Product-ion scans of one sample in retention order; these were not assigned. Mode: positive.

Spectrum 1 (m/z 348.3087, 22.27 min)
#m/z	Int.
89.050	0.183
132.995	0.257
134.021	0.088
151.050	1.000
152.041	0.395
260.113	0.035
278.132	0.134
285.240	0.053
286.280	0.362
291.158	0.048
292.108	0.107
293.278	0.035
302.257	0.038
304.362	0.039
306.196	0.031
313.297	0.037
330.212	0.448
331.235	0.235

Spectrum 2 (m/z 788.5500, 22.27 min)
#m/z	Int.
95.085	0.025
97.101	0.028
111.117	0.023
117.091	0.052
131.070	0.021
133.086	0.301
177.112	0.076
184.073	1.000
185.077	0.044
603.533	0.189

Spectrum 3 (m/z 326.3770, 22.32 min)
#m/z	Int.
325.180	0.261
325.252	0.009
325.983	0.009
326.106	0.006
326.184	0.281
326.227	0.020
326.260	0.014
326.304	0.026
326.378	1.000

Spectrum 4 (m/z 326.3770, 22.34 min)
#m/z	Int.
88.072	0.071
135.140	0.066
183.094	0.195
251.039	0.208
255.817	0.065
269.131	0.125
270.172	0.618
271.146	0.180
280.201	0.072
282.212	0.080
284.247	0.103
290.276	0.131
291.314	0.107
298.236	0.431
308.246	1.000
309.165	0.605
310.187	0.090
311.248	0.096

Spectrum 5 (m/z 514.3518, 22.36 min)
#m/z	Int.
270.227	0.178
271.312	0.045
288.244	0.047
329.154	0.025
385.082	0.063
399.316	0.041
441.239	1.000
443.383	0.055
444.323	0.020
458.222	0.057
468.385	0.026
469.358	0.039
495.396	0.029
496.422	0.162
497.288	0.483
505.261	0.027
506.056	0.043

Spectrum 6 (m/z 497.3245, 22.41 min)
#m/z	Int.
184.084	0.028
311.280	0.021
367.229	0.066
381.212	0.044
385.175	0.027
395.159	0.031
397.280	0.021
423.261	0.022
441.227	1.000
442.205	0.130
451.375	0.089
459.253	0.031
461.088	0.065
469.407	0.021
478.445	0.044
479.341	0.346
480.424	0.141
497.317	0.252

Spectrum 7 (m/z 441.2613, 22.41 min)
#m/z	Int.
329.131	0.116
339.231	0.029
385.193	1.000
441.260	0.117

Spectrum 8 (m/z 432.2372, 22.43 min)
#m/z	Int.
98.984	0.533
171.138	1.000
172.141	0.651
173.145	0.125
209.066	0.056
210.950	0.118
233.150	0.118
279.191	0.062
283.262	0.058
303.232	0.056
315.228	0.151
316.231	0.115
349.269	0.056
361.268	0.107
376.339	0.078
385.302	0.134
386.314	0.094
414.084	0.065

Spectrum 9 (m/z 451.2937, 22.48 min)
#m/z	Int.
245.151	0.030
281.128	0.064
315.229	0.307
345.240	0.174
351.205	0.252
381.216	0.136
385.307	0.030
395.258	0.023
397.307	0.054
415.317	1.000
421.284	0.027
451.290	0.302

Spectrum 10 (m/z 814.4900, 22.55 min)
#m/z	Int.
549.293	0.143
573.369	0.024
627.525	0.035
628.592	0.055
629.566	1.000
796.496	0.061
797.554	0.269

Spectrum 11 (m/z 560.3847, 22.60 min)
#m/z	Int.
291.264	0.066
298.290	0.057
300.206	0.057
343.178	0.141
417.185	0.251
419.249	0.214
445.350	0.082
446.384	0.078
459.373	0.056
489.476	0.067
490.460	0.090
501.361	0.043
504.318	0.122
514.420	0.063
524.289	0.046
525.332	0.129
542.363	0.449
543.349	1.000

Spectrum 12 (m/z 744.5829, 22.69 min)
#m/z	Int.
183.999	0.159
286.290	0.020
313.310	0.037
357.257	0.036
503.323	0.037
603.562	0.144
639.541	0.023
683.601	0.028
726.414	0.088
727.548	1.000
728.740	0.059

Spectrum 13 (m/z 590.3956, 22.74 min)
#m/z	Int.
95.086	0.032
109.101	0.026
121.065	0.130
132.138	0.488
133.065	0.438
133.086	0.241
135.080	0.042
147.080	0.046
149.096	0.034
165.091	0.083
177.091	1.000
177.113	0.025
177.125	0.021
210.186	0.034
247.205	0.172
270.277	0.024
291.231	0.137

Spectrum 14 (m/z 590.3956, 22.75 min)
#m/z	Int.
132.061	0.200
177.019	0.161
380.262	0.023
447.277	0.040
449.371	0.026
530.388	0.040
534.287	0.028
555.391	0.030
560.373	0.031
572.442	0.084
573.416	1.000

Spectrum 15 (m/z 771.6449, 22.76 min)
#m/z	Int.
97.100	0.059
111.116	0.044
133.086	0.198
176.138	0.035
177.112	0.068
184.073	1.000
185.076	0.084
195.002	0.272
235.794	0.034
320.060	0.033
378.816	0.040
382.197	0.037
414.309	0.044
435.351	0.036
459.243	0.038
487.220	0.054
577.521	0.098
673.517	0.050

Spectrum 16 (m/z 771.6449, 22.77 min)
#m/z	Int.
183.995	0.104
194.949	0.049
433.159	0.061
459.300	0.058
487.315	0.035
586.611	0.044
599.628	0.055
630.585	0.076
673.519	0.128
674.635	0.034
711.595	0.038
728.518	0.041
729.658	0.037
735.751	0.046
736.553	0.041
753.492	0.338
754.574	1.000
755.494	0.069

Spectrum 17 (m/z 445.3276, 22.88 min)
#m/z	Int.
288.249	0.027
345.200	1.000
346.175	0.042
389.192	0.140
415.289	0.123
427.282	0.206
428.363	0.022
429.096	0.078

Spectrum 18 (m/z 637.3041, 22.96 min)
#m/z	Int.
184.013	0.031
502.766	0.024
525.184	0.027
581.252	1.000
582.221	0.100
607.169	0.034
619.429	0.035
629.020	0.162

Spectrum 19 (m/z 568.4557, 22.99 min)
#m/z	Int.
195.077	0.202
281.136	0.354
310.163	0.034
340.169	0.034
358.206	1.000
550.454	0.065
551.451	0.027
568.463	0.408

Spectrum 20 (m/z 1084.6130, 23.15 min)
#m/z	Int.
289.156	0.128
493.243	0.046
535.278	0.387
573.540	0.081
609.542	0.046
741.393	0.054
759.481	0.049
770.664	0.044
777.482	0.158
779.496	0.220
817.392	0.043
819.570	1.000
857.590	0.406
909.522	0.203
951.679	0.070
969.642	0.141
1066.651	0.092
1067.608	0.204

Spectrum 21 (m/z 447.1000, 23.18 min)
#m/z	Int.
109.101	0.020
135.080	0.098
247.207	0.023
265.098	0.110
283.263	0.024
321.160	0.230
335.176	0.139
345.240	0.135
346.242	0.420
347.247	0.040
390.229	0.025
391.239	1.000
416.319	0.042
428.318	0.040

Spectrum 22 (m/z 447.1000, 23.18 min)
#m/z	Int.
305.258	0.040
321.217	0.035
345.186	0.034
346.229	0.101
390.216	0.044
391.232	1.000
401.105	0.022
411.316	0.021
416.305	0.027
428.270	0.047
429.260	0.175
430.410	0.030
431.088	0.102

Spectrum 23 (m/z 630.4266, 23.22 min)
#m/z	Int.
155.021	0.055
172.067	0.312
341.287	0.036
342.351	0.026
345.255	0.021
347.153	0.094
403.203	0.486
459.284	1.000
557.299	0.048
574.408	0.090
612.623	0.047
613.407	0.378

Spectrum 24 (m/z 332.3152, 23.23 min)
#m/z	Int.
122.060	1.000
219.187	0.076
220.127	0.045
240.295	0.134
270.295	0.096
275.196	0.041
276.219	0.092
284.277	0.823
285.308	0.057
286.232	0.044
288.327	0.041
296.238	0.084
297.287	0.082
299.290	0.101
300.276	0.190
313.250	0.126
314.263	0.977
315.241	0.264

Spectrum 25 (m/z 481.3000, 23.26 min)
#m/z	Int.
340.272	0.030
369.166	0.035
381.186	1.000
425.257	0.214
435.309	0.053
445.303	0.198
451.281	0.128
462.517	0.030
463.288	0.260
464.256	0.045

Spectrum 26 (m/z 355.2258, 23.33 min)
#m/z	Int.
239.175	0.053
243.095	0.026
253.229	0.031
266.970	0.122
269.169	0.029
271.138	0.041
281.075	0.045
285.013	0.034
296.937	0.038
298.065	0.038
299.141	1.000
311.121	0.034
313.272	0.023
319.252	0.054
327.212	0.107
337.223	0.279
338.268	0.059
340.195	0.033

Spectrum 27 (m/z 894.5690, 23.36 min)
#m/z	Int.
487.316	0.024
527.336	0.034
543.337	0.055
597.314	0.086
599.446	0.025
635.320	0.039
653.237	0.434
691.360	0.120
709.300	1.000
709.950	0.045
747.419	0.212
765.345	0.799
803.500	0.079
821.409	0.068
859.554	0.061

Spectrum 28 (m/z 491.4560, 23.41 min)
#m/z	Int.
209.187	0.023
210.160	1.000
227.142	0.354
354.215	0.023
435.227	0.235
473.384	0.066
474.426	0.586
475.127	0.023

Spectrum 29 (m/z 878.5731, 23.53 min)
#m/z	Int.
471.263	0.031
527.401	0.127
581.275	0.025
583.320	0.051
619.457	0.100
636.642	0.021
637.333	0.117
675.367	0.102
693.322	0.475
694.025	0.029
731.429	0.395
748.763	0.115
749.421	1.000
787.529	0.102
805.562	0.100
843.553	0.108
860.563	0.094
861.663	0.055

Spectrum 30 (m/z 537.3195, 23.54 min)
#m/z	Int.
104.107	0.073
135.080	0.043
149.044	0.021
173.096	0.040
209.117	0.063
227.052	0.021
252.268	0.058
253.272	0.020
264.268	0.186
265.271	0.056
268.091	0.315
269.099	1.000
282.278	0.047
299.060	0.031
300.063	0.030
520.917	0.092
521.918	0.044

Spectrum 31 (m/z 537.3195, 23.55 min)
#m/z	Int.
173.045	0.046
191.034	0.219
209.044	0.094
269.061	1.000
270.103	0.119
282.050	0.059
289.140	0.146
341.134	0.047
439.209	0.146
481.333	0.060
501.384	0.048
504.033	0.094
506.558	0.082
507.527	0.057
518.527	0.492
519.506	0.555
520.229	0.344
521.084	0.043

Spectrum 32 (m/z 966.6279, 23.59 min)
#m/z	Int.
543.369	0.023
599.382	0.027
671.524	0.029
819.527	0.353
837.494	1.000
838.206	0.042
857.572	0.022
875.538	0.463
893.630	0.669
894.679	0.023
913.632	0.033
931.620	0.195
948.809	0.043
949.723	0.131

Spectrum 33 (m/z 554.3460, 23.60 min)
#m/z	Int.
169.092	0.027
183.081	0.024
211.024	0.081
267.131	0.036
270.236	0.126
286.289	0.021
295.152	0.331
304.268	0.079
344.150	0.131
372.283	0.039
413.236	0.113
498.299	0.102
510.431	0.040
536.308	0.174
537.322	1.000
538.100	0.027

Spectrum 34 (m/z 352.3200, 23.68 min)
#m/z	Int.
88.058	0.141
142.085	0.122
184.151	0.023
212.109	0.038
226.243	0.029
240.249	0.027
247.202	0.048
265.247	0.035
282.218	0.028
295.306	0.029
296.148	0.119
310.191	0.025
316.318	0.027
317.266	0.054
324.246	0.031
334.245	0.194
335.259	1.000
337.252	0.055

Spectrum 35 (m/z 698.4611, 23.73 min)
#m/z	Int.
264.233	0.054
506.563	0.040
518.478	0.991
520.517	0.093
536.597	0.370
564.411	0.051
569.272	0.110
578.504	0.024
600.551	0.155
607.448	0.167
624.217	0.027
625.347	1.000
638.444	0.057
639.400	0.024
663.556	0.093
668.466	0.041
680.530	0.229
681.410	0.691

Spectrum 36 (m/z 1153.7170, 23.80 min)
#m/z	Int.
812.609	0.111
818.531	0.113
827.630	0.097
846.734	0.148
865.417	0.110
948.429	0.134
954.874	0.106
956.684	0.133
1020.483	0.108
1038.551	0.202
1061.624	0.137
1080.785	0.112
1107.789	0.208
1118.165	0.232
1118.766	0.270
1134.843	0.212
1136.011	1.000
1136.751	0.121

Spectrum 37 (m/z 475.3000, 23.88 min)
#m/z	Int.
195.137	0.035
196.142	0.031
251.046	0.085
307.109	0.509
361.157	0.024
362.159	0.126
363.171	1.000
415.315	0.047
418.222	0.105
419.230	0.796
457.255	0.030
475.294	0.099

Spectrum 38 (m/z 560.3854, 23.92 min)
#m/z	Int.
177.041	0.144
417.211	0.085
419.305	0.118
471.262	0.063
486.320	0.073
489.427	0.034
490.390	0.027
497.253	0.029
503.447	0.039
504.352	0.289
514.456	0.038
522.422	0.039
524.403	0.068
525.338	0.065
542.365	1.000
543.369	0.563
551.279	0.077
551.924	0.047

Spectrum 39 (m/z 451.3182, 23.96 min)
#m/z	Int.
233.121	0.097
339.182	0.063
351.181	0.655
352.191	0.056
368.204	0.060
369.183	0.179
381.202	0.454
394.283	0.149
395.239	0.415
413.296	0.144
414.387	0.073
415.324	1.000
416.300	0.065
421.273	0.116
423.309	0.072
432.355	0.070
433.342	0.509
434.294	0.093

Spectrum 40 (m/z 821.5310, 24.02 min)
#m/z	Int.
120.966	0.049
121.101	0.046
129.053	0.072
184.073	0.780
185.077	0.077
213.164	0.047
219.174	0.240
269.227	0.043
293.226	0.118
311.237	0.220
339.289	1.000
385.273	0.248
403.284	0.046
483.241	0.061
639.428	0.050
649.515	0.042
728.905	0.047
821.530	0.061

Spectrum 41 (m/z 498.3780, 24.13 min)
#m/z	Int.
227.235	0.027
270.239	0.048
288.162	0.103
298.294	0.464
299.359	0.036
316.279	0.031
386.318	0.023
425.386	0.032
441.270	0.056
442.257	0.249
454.398	0.037
463.272	0.032
479.437	0.056
480.391	1.000
481.350	0.205
489.842	0.023

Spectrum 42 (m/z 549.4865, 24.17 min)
#m/z	Int.
121.020	0.044
123.046	0.058
135.019	0.075
137.030	0.058
149.082	0.042
211.119	0.062
219.154	0.102
237.173	0.464
239.162	0.300
265.231	0.131
293.239	0.068
460.918	0.072
475.447	0.098
493.389	0.048
531.432	0.080
532.444	0.081
540.908	0.722
549.482	1.000

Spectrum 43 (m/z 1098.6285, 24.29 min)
#m/z	Int.
265.148	0.022
289.129	0.136
493.277	0.026
549.336	0.270
573.338	0.079
609.332	0.037
741.414	0.045
759.347	0.040
777.321	0.036
793.313	0.085
833.466	1.000
857.445	0.382
909.466	0.078
965.517	0.042
983.529	0.105
1081.687	0.059

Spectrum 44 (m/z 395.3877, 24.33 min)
#m/z	Int.
95.084	0.292
97.084	0.204
109.080	0.696
111.073	0.335
123.058	0.450
125.079	0.282
137.080	0.406
151.097	0.666
165.109	0.516
179.150	0.314
191.162	0.288
193.151	0.536
233.190	0.306
235.178	0.237
339.184	0.716
359.350	0.693
377.311	1.000
378.355	0.329

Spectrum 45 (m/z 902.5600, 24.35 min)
#m/z	Int.
342.974	0.072
471.443	0.061
603.631	0.247
628.347	0.104
642.520	0.192
645.871	0.074
717.646	0.069
787.177	0.081
801.528	0.098
817.409	0.190
842.586	0.102
846.500	0.091
866.602	0.179
867.543	0.078
884.668	1.000
885.715	0.501
894.142	0.072
897.714	0.065

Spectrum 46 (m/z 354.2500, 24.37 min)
#m/z	Int.
103.119	0.029
175.119	0.021
241.060	0.029
242.097	0.040
266.989	0.056
297.169	0.254
298.160	1.000
299.111	0.024
319.298	0.028
326.278	0.047
336.288	0.133
337.301	0.134
339.197	0.041

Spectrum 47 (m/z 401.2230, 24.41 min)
#m/z	Int.
345.163	1.000
383.300	0.071

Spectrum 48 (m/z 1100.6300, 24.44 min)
#m/z	Int.
289.123	0.151
290.156	0.065
549.426	0.128
550.375	0.327
551.378	0.156
574.399	0.080
575.344	0.061
794.512	0.066
795.504	0.071
833.505	0.133
834.506	0.559
835.491	1.000
858.618	0.208
859.474	0.388
911.584	0.093
967.523	0.071
985.581	0.150
1083.609	0.127

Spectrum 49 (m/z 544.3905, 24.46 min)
#m/z	Int.
184.091	0.111
270.325	0.112
283.271	0.066
288.295	0.081
316.272	0.130
332.304	0.082
383.216	0.123
401.232	0.081
457.248	0.125
487.331	0.172
488.289	0.585
497.347	0.104
498.330	0.109
508.333	0.151
509.311	0.425
525.425	0.227
526.390	1.000
527.349	0.559

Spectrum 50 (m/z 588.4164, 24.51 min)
#m/z	Int.
132.060	1.000
392.327	0.039
425.362	0.034
441.379	0.023
447.347	0.021
532.383	0.104
553.445	0.052
570.379	0.160
571.354	0.278
579.505	0.023

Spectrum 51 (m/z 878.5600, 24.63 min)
#m/z	Int.
184.142	0.213
287.018	0.243
510.482	0.120
594.459	0.188
599.548	0.201
619.526	0.162
621.542	0.200
693.543	0.213
712.564	0.261
749.403	0.154
787.573	0.168
834.666	0.194
842.731	0.161
843.622	0.349
850.616	0.151
860.576	1.000
861.593	0.200
862.899	0.157

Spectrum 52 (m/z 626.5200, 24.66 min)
#m/z	Int.
131.007	0.023
171.070	0.034
173.078	0.024
199.084	0.023
201.109	0.032
203.125	0.040
204.133	0.027
213.112	0.024
239.150	0.035
269.180	0.074
270.180	0.056
313.232	0.062
314.240	0.032
339.254	1.000
340.251	0.930
343.297	0.022
369.234	0.043
370.222	0.029

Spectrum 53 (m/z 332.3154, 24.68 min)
#m/z	Int.
86.068	0.024
122.035	0.743
196.206	0.031
240.273	0.058
261.290	0.024
262.123	0.033
270.242	0.038
275.260	0.051
276.115	0.098
284.291	0.619
288.295	0.034
290.262	0.038
296.294	0.048
297.250	0.074
313.271	0.061
314.273	0.640
315.195	0.117
332.319	1.000

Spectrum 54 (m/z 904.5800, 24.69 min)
#m/z	Int.
117.092	0.082
131.071	0.053
133.085	0.332
134.060	0.049
151.174	0.049
170.845	0.056
184.073	0.351
286.990	1.000
287.992	0.132
307.361	0.059
307.915	0.051
312.212	0.068
364.181	0.050
481.346	0.054
580.987	0.050
581.022	0.054
635.519	0.061

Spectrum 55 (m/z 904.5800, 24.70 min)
#m/z	Int.
286.932	0.210
287.986	0.044
309.155	0.023
341.221	0.073
353.103	0.039
385.355	0.022
635.473	0.052
644.642	0.026
799.735	0.021
843.648	0.030
844.741	0.093
868.597	0.023
886.640	0.158
887.677	1.000

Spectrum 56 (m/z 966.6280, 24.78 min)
#m/z	Int.
259.116	0.345
545.388	0.143
583.447	0.107
637.482	0.140
639.419	0.231
747.585	0.125
763.493	0.105
781.412	0.207
785.555	0.508
803.486	0.489
819.477	0.281
837.548	0.158
841.540	0.927
859.549	0.469
875.559	0.256
897.596	1.000
915.660	0.251
931.614	0.547

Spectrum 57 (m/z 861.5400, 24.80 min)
#m/z	Int.
184.051	0.045
475.392	0.035
523.303	0.045
537.397	0.057
579.319	0.041
599.545	0.210
600.546	0.320
601.532	1.000
619.618	0.040
676.669	0.120
745.495	0.034
763.588	0.045
774.573	0.045
801.669	0.087
825.697	0.176
832.625	0.039
843.595	0.696
844.655	0.138

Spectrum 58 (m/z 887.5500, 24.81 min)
#m/z	Int.
104.067	0.037
184.073	1.000
210.025	0.040
216.233	0.044
249.131	0.039
283.018	0.295
292.323	0.043
314.269	0.044
341.303	0.053
369.279	0.059
370.279	0.116
454.184	0.040
482.720	0.041
605.548	0.093
626.518	0.065
627.521	0.216
717.395	0.042
878.684	0.047

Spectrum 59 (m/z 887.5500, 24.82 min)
#m/z	Int.
282.983	0.032
314.304	0.020
341.379	0.027
343.269	0.025
369.320	0.026
370.323	0.026
371.351	0.028
605.505	0.022
625.544	0.174
626.556	0.261
627.534	1.000
628.433	0.021
851.549	0.033
869.566	0.167
870.623	0.023

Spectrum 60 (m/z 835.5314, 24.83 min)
#m/z	Int.
95.085	0.028
109.102	0.027
135.081	0.023
152.123	0.024
156.065	0.023
184.073	1.000
185.076	0.116
207.998	0.134
216.749	0.022
219.173	0.030
281.195	0.023
313.281	0.027
342.160	0.025
358.116	0.023
458.714	0.022
497.670	0.022
650.521	0.148
748.495	0.059

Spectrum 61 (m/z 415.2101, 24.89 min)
#m/z	Int.
91.047	0.029
119.047	1.000
126.980	0.067
133.010	0.049
247.053	0.028
277.091	0.068
279.086	0.038
295.092	0.260
359.197	0.030
397.300	0.104

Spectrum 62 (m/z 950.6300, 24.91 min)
#m/z	Int.
417.267	0.123
419.399	0.079
476.217	0.149
690.419	0.280
708.401	0.077
709.252	0.078
747.427	0.104
765.486	0.242
803.491	0.093
807.668	0.109
821.547	0.260
889.609	0.086
890.737	0.186
894.573	0.100
914.508	0.124
915.709	0.206
932.598	0.364
933.747	1.000

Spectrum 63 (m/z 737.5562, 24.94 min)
#m/z	Int.
183.984	0.150
245.183	0.153
263.186	0.507
265.304	0.158
301.244	0.224
455.232	0.164
475.251	0.588
552.551	0.228
583.556	0.213
601.488	0.592
639.559	0.227
677.510	0.141
681.435	0.137
701.496	0.168
707.434	0.165
719.486	1.000
720.486	0.383
728.737	0.226

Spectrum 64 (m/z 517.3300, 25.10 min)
#m/z	Int.
347.140	0.048
348.143	0.177
349.146	0.155
403.202	0.090
404.206	0.610
405.209	1.000
460.268	0.093
461.272	0.392
517.334	0.064

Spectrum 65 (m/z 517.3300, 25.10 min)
#m/z	Int.
403.222	0.021
404.213	0.069
405.215	0.034
459.323	0.151
460.300	1.000
461.241	0.526
462.007	0.023

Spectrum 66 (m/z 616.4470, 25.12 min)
#m/z	Int.
288.340	0.090
298.342	0.181
313.326	0.087
327.191	0.090
328.325	0.100
329.339	0.117
341.309	0.184
453.405	0.121
469.406	0.087
515.320	0.375
560.380	0.299
573.525	0.087
580.390	0.348
581.440	0.340
597.686	0.271
598.445	0.822
599.406	0.744
607.540	1.000

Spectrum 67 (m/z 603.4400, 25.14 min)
#m/z	Int.
163.088	0.182
263.184	0.396
264.248	0.178
265.193	1.000
266.198	0.188
314.223	0.188
315.200	0.183
319.230	0.506
320.243	0.294
321.254	0.276
340.299	0.163
341.274	0.287
345.323	0.337
346.267	0.494
528.636	0.201
529.495	0.308
547.330	0.415
585.456	0.509

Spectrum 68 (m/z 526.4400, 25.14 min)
#m/z	Int.
195.138	0.153
196.141	0.097
270.279	0.284
271.282	0.346
272.286	0.037
281.175	0.042
282.178	0.048
343.231	0.028
507.424	0.598
508.427	0.149
526.437	1.000

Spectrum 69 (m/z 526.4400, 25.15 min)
#m/z	Int.
195.176	0.030
281.238	0.024
282.250	0.026
507.562	1.000
508.499	0.140

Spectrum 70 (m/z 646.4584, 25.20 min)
#m/z	Int.
132.073	1.000
184.090	0.091
306.173	0.070
419.348	0.062
420.406	0.107
437.408	0.305
483.256	0.092
548.498	0.066
590.438	0.536
591.400	0.071
603.418	0.066
610.421	0.098
611.361	0.276
627.824	0.130
628.479	0.659
629.498	0.604
637.635	0.174
646.454	0.328

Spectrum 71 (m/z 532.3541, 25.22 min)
#m/z	Int.
391.253	0.062
413.333	0.020
418.269	0.024
419.238	0.038
420.225	0.075
473.413	0.035
474.268	0.133
475.282	0.247
476.268	1.000
477.284	0.042
497.329	0.038
513.467	0.048
514.384	0.200
515.334	0.173

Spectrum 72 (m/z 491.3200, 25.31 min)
#m/z	Int.
210.185	0.647
227.211	0.141
233.154	0.032
265.061	0.025
266.064	0.027
321.124	0.088
322.128	0.224
323.129	0.253
361.156	0.045
377.187	0.095
378.190	0.640
379.193	1.000
417.216	0.026
434.252	0.173
435.258	0.409
474.418	0.024
491.316	0.360

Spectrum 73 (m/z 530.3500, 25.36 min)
#m/z	Int.
211.050	0.111
267.113	0.088
268.114	0.053
270.276	0.124
271.280	0.088
295.831	0.058
300.909	0.187
362.157	0.122
388.729	0.052
403.190	0.089
417.218	0.357
418.222	1.000
430.711	0.057
444.775	0.064
456.272	0.081
473.284	0.056
474.284	0.631
530.351	0.139

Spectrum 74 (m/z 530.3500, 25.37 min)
#m/z	Int.
270.199	0.037
389.256	0.145
417.282	0.029
418.269	0.023
473.280	0.417
474.282	0.598
475.233	0.091
511.503	0.039
512.394	0.144
513.313	1.000

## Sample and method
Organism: Homo sapiens
Acquired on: LTQ Orbitrap Velos
Preparation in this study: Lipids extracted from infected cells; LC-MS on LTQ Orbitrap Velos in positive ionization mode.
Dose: MOI 5
Time: 12 h post-infection
Material: cells
Method: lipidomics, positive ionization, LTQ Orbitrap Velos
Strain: 2B4
Treatment: icSARS-CoV infection
Data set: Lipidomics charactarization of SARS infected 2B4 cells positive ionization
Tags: proteomics
